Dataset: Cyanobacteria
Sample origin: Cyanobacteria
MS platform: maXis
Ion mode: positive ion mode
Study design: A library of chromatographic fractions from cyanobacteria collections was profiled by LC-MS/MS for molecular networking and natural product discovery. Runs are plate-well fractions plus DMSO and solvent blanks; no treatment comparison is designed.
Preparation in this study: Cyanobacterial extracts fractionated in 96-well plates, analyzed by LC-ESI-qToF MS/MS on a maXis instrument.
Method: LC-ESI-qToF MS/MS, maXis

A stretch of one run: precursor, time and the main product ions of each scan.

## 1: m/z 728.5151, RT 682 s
strong (>30%): 372.249
medium (5-30%): 110.101 142.087 144.100 158.961 226.956 249.963 265.956 268.971 350.267 351.277 371.157 374.262 430.913 657.353 685.412 686.436 725.509

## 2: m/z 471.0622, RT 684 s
strong (>30%): 265.959 469.328
medium (5-30%): 116.052 117.068 129.987 172.115 186.147 197.087 270.013 270.974 337.136 400.184 404.245 424.481 429.270 468.310 469.249 469.385

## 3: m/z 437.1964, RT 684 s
strong (>30%): 434.289 435.294
medium (5-30%): 95.082 141.166 172.116 184.894 199.095 215.027 242.289 300.952 317.215 320.861 347.256 360.277 371.160 374.262 423.252 434.367

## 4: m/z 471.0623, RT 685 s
strong (>30%): 116.056 172.116 172.132 469.329
medium (5-30%): 129.988 157.074 158.965 165.132 197.983 217.107 239.228 265.969 286.056 467.254 469.196 469.245 469.286 469.392

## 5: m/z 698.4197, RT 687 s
strong (>30%): 226.950 311.293 362.921 372.253 430.919 566.884 696.649
medium (5-30%): 129.989 150.138 243.169 350.266 374.258 498.905 529.025 634.877 664.451 695.644 695.998

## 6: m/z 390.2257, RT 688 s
strong (>30%): 121.049 122.100 166.079 166.099 223.119 226.955 253.069 254.981 267.138 285.329 296.331 297.188 307.214 342.769 350.224 371.212 387.236 388.243

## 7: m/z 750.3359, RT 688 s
strong (>30%): 709.377 710.377 711.377
medium (5-30%): 158.962 226.952 243.942 283.235 335.184 350.263 395.291 439.320 498.929 542.809 683.429 693.343 712.383 713.366 747.538

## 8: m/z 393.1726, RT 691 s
strong (>30%): 390.264 391.265
medium (5-30%): 129.989 133.108 149.029 158.978 186.191 197.972 211.102 256.966 277.113 325.057 331.194 353.256 362.200 379.253 391.100 391.198

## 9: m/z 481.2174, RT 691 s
strong (>30%): 441.300
medium (5-30%): 132.989 159.121 177.054 183.071 200.956 210.114 258.256 305.141 343.859 343.977 375.042 395.112 441.122 441.355 442.292 479.267 479.359

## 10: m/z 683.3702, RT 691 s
strong (>30%): 129.987 158.962 209.194 226.954 242.932 243.062 272.023 292.972 301.209 337.246 350.275 377.183 379.928 455.205 470.352 584.398 614.349 681.512

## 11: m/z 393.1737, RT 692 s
strong (>30%): 120.995 135.006 158.964 167.085 177.091 191.924 200.209 207.128 220.146 285.071 328.167 362.196 390.260 391.282
medium (5-30%): 222.110 391.158 391.250

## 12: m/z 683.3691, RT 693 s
strong (>30%): 144.945 150.129 175.957 242.005 262.116 283.260 362.912 430.913 439.351 455.349 525.290 592.815 613.252 616.498 626.406 660.959 681.419 681.501

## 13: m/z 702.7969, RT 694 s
strong (>30%): 158.963 226.952 430.913 566.889 698.989 699.484
medium (5-30%): 151.147 345.168 362.927 431.914 432.916 498.901 634.885 669.452 698.477 699.403 699.993 700.554

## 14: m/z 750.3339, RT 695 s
strong (>30%): 709.381 710.386 711.380
medium (5-30%): 712.381 713.383
weak (<5%): 693.348

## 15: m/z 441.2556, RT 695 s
strong (>30%): 199.074 371.166 438.244 438.499 438.781 439.287 439.507
medium (5-30%): 129.989 159.028 172.115 301.078 304.158 306.897 308.144 401.277 402.202 438.202 439.243

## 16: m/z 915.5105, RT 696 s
strong (>30%): 494.566 495.569
medium (5-30%): 226.951 362.934 377.176 484.366 496.568 517.405 532.240 589.274 591.255 592.277 637.306 639.310 675.320 907.087 912.686 913.606

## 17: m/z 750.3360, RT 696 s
strong (>30%): 709.381 710.383 711.382
medium (5-30%): 712.381

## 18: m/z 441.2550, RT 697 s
strong (>30%): 315.161 371.165 438.502 439.239 439.504
medium (5-30%): 155.143 175.048 247.202 252.166 272.975 274.041 286.302 301.167 304.960 316.158 378.026 401.137 438.238

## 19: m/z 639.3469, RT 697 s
strong (>30%): 158.967 216.927 226.954 238.075 255.232 283.257 284.270 311.297 312.300 337.224 390.258 402.254 431.943 451.373 462.343 470.783 569.315 637.407

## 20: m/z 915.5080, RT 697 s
strong (>30%): 494.565 495.565
medium (5-30%): 217.104 226.953 297.272 310.032 323.158 449.349 459.232 577.297 591.257 592.257 623.283 637.300 638.295 675.316 779.077 844.881

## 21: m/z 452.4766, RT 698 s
strong (>30%): 113.092 113.141 128.151 228.277 242.286 256.263 265.959 275.105 317.942 326.208 382.322 382.393 384.196 413.261 415.263 421.335 433.236 449.474

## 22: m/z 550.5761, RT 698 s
strong (>30%): 481.260 508.539
medium (5-30%): 150.135 157.026 166.091 171.064 195.097 226.952 282.322 284.304 331.174 451.218 463.171 493.540 509.536 548.333 548.365 548.590

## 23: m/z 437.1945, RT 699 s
strong (>30%): 434.285 435.287
medium (5-30%): 125.095 165.013 197.109 199.089 226.953 253.864 279.151 279.261 300.969 345.226 371.172 374.264 390.181 412.248 423.166 433.443

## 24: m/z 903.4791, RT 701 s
strong (>30%): 226.952 770.856 901.575
medium (5-30%): 158.963 191.181 243.940 430.910 494.562 496.596 498.905 515.234 515.905 532.890 566.899 589.280 606.278 634.869 702.864

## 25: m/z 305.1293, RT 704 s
strong (>30%): 183.111 207.974 212.239 258.140 263.193 303.133 303.201

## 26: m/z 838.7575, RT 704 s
strong (>30%): 226.953 702.863
medium (5-30%): 122.944 158.961 200.950 294.937 362.919 430.917 494.581 498.900 566.885 567.899 634.872 770.838 771.482 772.496 806.039 835.655

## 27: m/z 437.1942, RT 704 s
strong (>30%): 434.286 435.290
medium (5-30%): 144.098 153.053 156.133 162.996 167.011 172.114 184.891 217.101 242.237 248.135 336.249 367.222 371.166 395.198 434.439 434.767

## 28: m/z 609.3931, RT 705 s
strong (>30%): 132.968 150.123 152.126 167.008 184.900 213.115 283.258 336.920 341.208 383.082 455.297 479.359 520.566 591.356 606.409
medium (5-30%): 191.103 430.913 469.941

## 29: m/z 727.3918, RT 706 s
strong (>30%): 107.970 158.965 186.995 198.083 204.087 221.159 226.952 277.075 372.256 430.942 462.316 520.216 578.858 685.440 686.434 689.938 724.595 725.345

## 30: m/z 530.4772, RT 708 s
strong (>30%): 226.949 527.284 527.409
medium (5-30%): 122.096 147.019 158.968 254.305 266.115 305.164 337.154 353.285 393.203 464.896 488.968 493.311 527.336 528.432 528.476

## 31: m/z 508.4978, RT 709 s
strong (>30%): 256.263 257.268 284.295 371.165 441.295 505.533 506.524 506.561
medium (5-30%): 131.039 190.049 241.130 285.294 285.336 297.158 310.796 313.326 471.085 506.313

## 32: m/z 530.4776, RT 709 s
strong (>30%): 226.950 528.449 528.547
medium (5-30%): 70.930 121.065 122.100 158.966 227.968 259.917 290.301 362.922 363.966 396.999 447.229 511.437 515.391 527.261 527.301

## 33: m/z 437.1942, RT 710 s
strong (>30%): 434.285 435.299
medium (5-30%): 107.964 127.110 162.993 216.928 217.990 226.128 301.225 302.030 320.862 369.211 371.156 372.153 374.268 375.272 395.146 428.299

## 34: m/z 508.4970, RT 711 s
strong (>30%): 256.265 257.266 284.295 471.104
medium (5-30%): 125.093 216.925 236.233 280.277 349.965 371.164 381.305 437.233 439.151 441.294 442.310 452.111 504.461 506.559

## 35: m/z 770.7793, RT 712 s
strong (>30%): 226.952
medium (5-30%): 158.964 173.081 265.959 267.100 335.228 336.256 347.256 362.924 430.915 443.295 498.895 499.902 566.888 567.877 634.887 702.883 768.511

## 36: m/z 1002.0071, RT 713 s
strong (>30%): 494.564
medium (5-30%): 158.966 209.140 226.952 232.114 243.946 300.971 437.800 482.089 495.563 496.574 559.295 643.429 703.845 813.346 931.616 998.709 999.744

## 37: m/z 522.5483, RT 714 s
strong (>30%): 130.163 214.117 240.261 265.961 282.963 283.325 292.191 321.863 333.233 355.943 451.182 455.279 492.717 502.467 519.262 519.560 520.464 520.575

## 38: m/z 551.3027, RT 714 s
strong (>30%): 508.542 509.546
medium (5-30%): 130.161 188.103 226.256 227.058 254.281 255.286 284.287 339.007 464.518 481.261 481.302 492.547 510.550 549.321 549.467 549.604

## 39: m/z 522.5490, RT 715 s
strong (>30%): 108.085 159.961 241.114 256.259 282.319 320.861 328.962 330.836 382.302 385.179 388.171 455.310 464.519 488.340 488.861 519.557 520.318 520.565

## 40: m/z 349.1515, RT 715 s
strong (>30%): 106.090 122.098 142.087 226.953 333.230 347.126 347.164 347.217

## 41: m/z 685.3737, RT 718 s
strong (>30%): 683.435
medium (5-30%): 158.960 175.951 222.087 311.934 320.139 329.241 359.010 379.927 400.977 412.993 481.867 616.405 670.614 682.143 682.543 682.985 683.636

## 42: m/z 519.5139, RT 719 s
strong (>30%): 226.956 240.268 243.953 256.273 270.320 311.919 319.146 366.136 382.308 418.376 463.305 485.814 517.272 517.301 517.370 517.474 517.528 517.864

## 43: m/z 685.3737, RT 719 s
strong (>30%): 683.432
medium (5-30%): 150.127 154.967 158.964 162.136 184.109 226.954 337.180 341.018 430.903 497.284 511.163 529.538 613.327 664.466 665.474 666.456 683.639

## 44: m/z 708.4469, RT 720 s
strong (>30%): 495.265 496.271 551.329 607.386 663.454
medium (5-30%): 226.946 364.927 384.141 439.202 440.200 552.330 608.395 639.411 664.457 664.566 665.459 705.509 708.444

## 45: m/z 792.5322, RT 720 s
strong (>30%): 130.159
medium (5-30%): 109.085 121.091 131.164 134.099 136.113 137.116 186.068 226.956 227.956 244.945 300.977 362.927 365.128 376.244 592.801 789.599 790.597

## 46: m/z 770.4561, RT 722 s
strong (>30%): 108.081 226.953 634.877
medium (5-30%): 109.085 147.002 158.970 294.937 324.891 362.926 385.719 430.922 441.267 498.911 566.886 598.909 767.434 767.567 767.722

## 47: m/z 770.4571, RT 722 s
strong (>30%): 108.081 226.954 566.898 634.875
medium (5-30%): 109.083 158.969 265.957 307.130 362.930 430.914 434.459 436.273 441.265 498.898 641.461 685.439 686.441 701.416

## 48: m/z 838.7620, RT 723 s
strong (>30%): 173.079 226.952
medium (5-30%): 158.964 174.084 175.123 177.150 294.939 362.922 430.915 498.903 566.889 634.867 685.424 686.440 702.856 704.867 770.856 771.493

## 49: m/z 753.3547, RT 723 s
strong (>30%): 685.432 686.441
medium (5-30%): 94.067 158.966 217.077 226.955 295.277 530.315 550.713 608.410 683.433 686.504 687.444 709.377 711.375 712.374 750.285 751.476

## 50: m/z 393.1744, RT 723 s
strong (>30%): 93.031 144.136 151.129 153.102 164.069 166.081 222.118 258.117 293.134 324.223 349.264 349.766 390.257 391.223 391.269

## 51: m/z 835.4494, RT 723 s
strong (>30%): 173.078 226.951
medium (5-30%): 158.964 174.084 175.125 176.141 362.927 430.913 430.948 498.906 566.886 634.893 635.885 685.440 686.428 702.866 770.862 831.666

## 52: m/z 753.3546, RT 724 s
strong (>30%): 685.430 686.432
medium (5-30%): 94.068 158.969 256.163 402.295 419.242 458.296 530.303 665.457 684.510 685.521 687.443 709.373 710.383 749.476 751.466 751.518

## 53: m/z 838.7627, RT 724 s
strong (>30%): 173.079 226.953
medium (5-30%): 174.125 175.079 175.123 176.124 176.145 362.927 375.235 401.932 430.910 566.891 634.874 685.429 702.860 770.857 771.478 835.601

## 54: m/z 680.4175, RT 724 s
strong (>30%): 439.200 495.264 496.268 663.451 664.454
medium (5-30%): 226.949 383.141 440.213 441.211 497.265 551.326 552.337 553.342 607.393 608.393 665.452 677.485 680.410

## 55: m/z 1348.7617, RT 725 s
strong (>30%): 685.434 686.436
medium (5-30%): 226.950 430.918 566.894 687.437
weak (<5%): 362.928 447.921 469.934 683.839 692.337 1348.754

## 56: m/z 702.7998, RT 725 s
strong (>30%): 226.952 362.927 430.911 495.262 498.898 551.322 663.447
medium (5-30%): 158.964 363.918 383.138 439.195 499.897 671.910 699.475 699.741 700.419 700.449 700.542

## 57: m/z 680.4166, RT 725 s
strong (>30%): 495.263 551.326 663.451 664.451
medium (5-30%): 226.947 371.173 383.141 439.199 440.212 496.264 497.273 552.332 554.321 607.386 608.394 613.336 665.454 677.428

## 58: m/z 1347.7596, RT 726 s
strong (>30%): 685.429 686.435
medium (5-30%): 226.954 430.929 431.923 498.887 526.157 673.917 679.564 683.360 686.493 687.431 687.484 690.996 726.462 1003.687 1193.575 1344.749

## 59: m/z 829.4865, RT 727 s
strong (>30%): 109.104 164.142 194.193 226.953 227.962 263.986 265.965 270.982 289.904 294.942 362.873 466.843 507.153 517.260 685.430 694.569 825.641 826.657

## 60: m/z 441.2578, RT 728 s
strong (>30%): 108.080 166.088 171.992 217.080 231.082 241.940 274.097 282.310 307.177 315.154 317.210 337.260 349.846 357.155 371.160 376.252 438.242 439.250
